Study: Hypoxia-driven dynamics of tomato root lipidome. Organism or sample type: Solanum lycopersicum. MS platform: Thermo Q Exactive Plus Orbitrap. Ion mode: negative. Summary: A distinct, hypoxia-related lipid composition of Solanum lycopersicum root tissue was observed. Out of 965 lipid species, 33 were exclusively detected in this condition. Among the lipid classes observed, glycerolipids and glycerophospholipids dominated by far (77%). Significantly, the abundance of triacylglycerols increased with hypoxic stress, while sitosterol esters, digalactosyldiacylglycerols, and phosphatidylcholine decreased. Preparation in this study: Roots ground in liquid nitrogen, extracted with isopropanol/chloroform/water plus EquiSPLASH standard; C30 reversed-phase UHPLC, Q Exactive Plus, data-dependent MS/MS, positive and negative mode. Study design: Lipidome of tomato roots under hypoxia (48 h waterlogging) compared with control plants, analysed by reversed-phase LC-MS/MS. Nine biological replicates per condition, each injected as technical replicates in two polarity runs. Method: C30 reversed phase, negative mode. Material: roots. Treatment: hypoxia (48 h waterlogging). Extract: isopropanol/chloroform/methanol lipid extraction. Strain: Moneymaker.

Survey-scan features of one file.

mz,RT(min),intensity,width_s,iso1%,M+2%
116.9314,8.65,9.6e4,32,-,-
132.9274,8.65,6.3e4,16,-,-
695.4745,8.65,6.2e4,18,57,-
118.9255,8.68,3.9e5,244,-,-
116.9236,8.68,1.0e5,29,-,-
193.0274,8.68,5.8e4,21,-,-
567.3665,8.70,8.6e4,8,-,-
461.3639,8.70,5.7e4,6,-,-
116.8863,8.73,8.1e4,46,-,-
564.3676,8.73,7.7e4,8,-,-
150.9334,8.73,5.6e4,59,-,-
311.2230,8.73,5.3e4,16,-,-
130.9278,8.76,4.2e5,50,-,-
399.3481,8.78,1.5e5,11,30,-
112.9457,8.84,1.4e5,16,-,-
112.9801,8.84,1.4e5,19,-,-
248.9604,8.86,9.6e4,11,-,-
794.4980,8.89,2.7e5,16,42,19
113.0229,8.89,2.1e5,6,-,-
330.8571,8.89,1.3e5,66,-,-
752.4874,8.89,7.0e4,24,48,-
399.1844,8.89,6.6e4,13,-,-
639.4481,8.89,5.9e4,14,-,-
275.8960,8.89,5.4e4,16,-,-
226.9782,8.92,2.9e5,62,-,-
542.1646,8.92,1.5e5,11,49,-
335.8562,8.92,1.0e5,72,-,-
332.8554,8.92,6.8e4,69,-,-
115.9250,8.92,6.3e4,66,-,-
280.8984,8.92,6.1e4,14,-,-
527.3954,8.94,4.0e5,21,30,-
160.9174,8.94,2.9e5,261,-,-
429.1896,8.94,1.9e5,13,12,-
333.8560,8.94,1.5e5,82,-,-
159.0391,8.94,1.5e5,13,14,-
115.9594,8.94,1.4e5,21,-,-
118.9314,8.94,1.2e5,50,-,-
116.9683,8.94,7.5e4,74,-,-
338.8577,8.94,7.4e4,37,-,-
827.4715,8.94,7.2e4,19,-,-
158.9896,8.94,5.6e4,21,-,-
593.4059,8.97,2.6e5,10,42,-
336.8557,8.97,1.9e5,106,-,-
158.9813,8.97,1.7e5,90,-,-
283.2643,8.97,1.5e5,14,28,-
112.9805,8.97,1.3e5,27,-,-
329.2699,8.97,1.0e5,14,-,-
176.9124,8.97,1.0e5,22,-,-
844.5709,8.97,8.8e4,22,-,-
629.1267,8.97,6.2e4,13,-,-
100.9245,9.00,4.8e5,24,-,-
158.9679,9.00,1.6e5,58,-,-
644.1810,9.00,9.9e4,21,38,-
189.8882,9.00,6.9e4,13,-,-
384.2628,9.00,5.7e4,39,-,-
158.9689,9.02,1.4e5,22,-,-
536.3724,9.02,1.1e5,13,-,-
116.9237,9.02,8.2e4,8,-,-
193.0863,9.10,7.2e4,48,-,-
112.9976,9.10,6.1e4,24,-,-
683.4741,9.13,1.6e5,19,48,-
116.9229,9.16,7.1e4,40,-,-
619.4217,9.18,3.5e5,18,35,-
112.9803,9.18,1.4e5,19,-,-
399.3481,9.21,1.4e5,19,20,-
144.9157,9.21,6.9e4,13,-,-
144.9800,9.21,6.2e4,21,-,-
706.4458,9.24,1.1e5,14,44,-
837.4827,9.26,1.8e5,8,70,-
112.9449,9.26,1.4e5,24,-,-
304.8987,9.29,1.0e5,32,-,-
385.3326,9.29,5.9e4,10,-,-
173.9254,9.32,1.7e5,133,-,-
594.3780,9.34,2.4e5,13,35,-
756.5184,9.34,6.8e4,13,39,-
653.4640,9.34,5.9e4,18,-,-
633.4374,9.40,1.2e5,13,40,-
629.1268,9.40,6.6e4,45,-,-
112.9977,9.40,6.4e4,22,-,-
756.4828,9.43,6.2e4,16,-,-
789.4800,9.45,2.9e5,14,48,20
820.5137,9.45,1.7e5,14,38,-
112.9883,9.45,1.5e5,80,-,-
332.8267,9.45,6.0e4,29,-,-
100.9245,9.48,3.9e5,21,-,-
608.3937,9.48,2.0e5,10,33,-
669.4591,9.48,1.6e5,14,42,16
588.4308,9.48,1.5e5,13,34,-
418.8766,9.48,8.0e4,31,45,-
144.9280,9.48,7.7e4,11,-,-
159.9817,9.48,6.5e4,61,-,-
199.8504,9.51,4.9e5,32,24,9
303.8986,9.51,4.6e5,29,-,-
417.8760,9.51,1.7e5,22,-,-
257.9085,9.51,1.1e5,29,-,-
148.9380,9.51,1.0e5,126,-,-
197.8559,9.51,6.0e4,27,-,-
816.5403,9.51,5.4e4,29,78,-
274.8959,9.53,1.3e5,18,-,-
801.4562,9.53,1.2e5,6,39,-
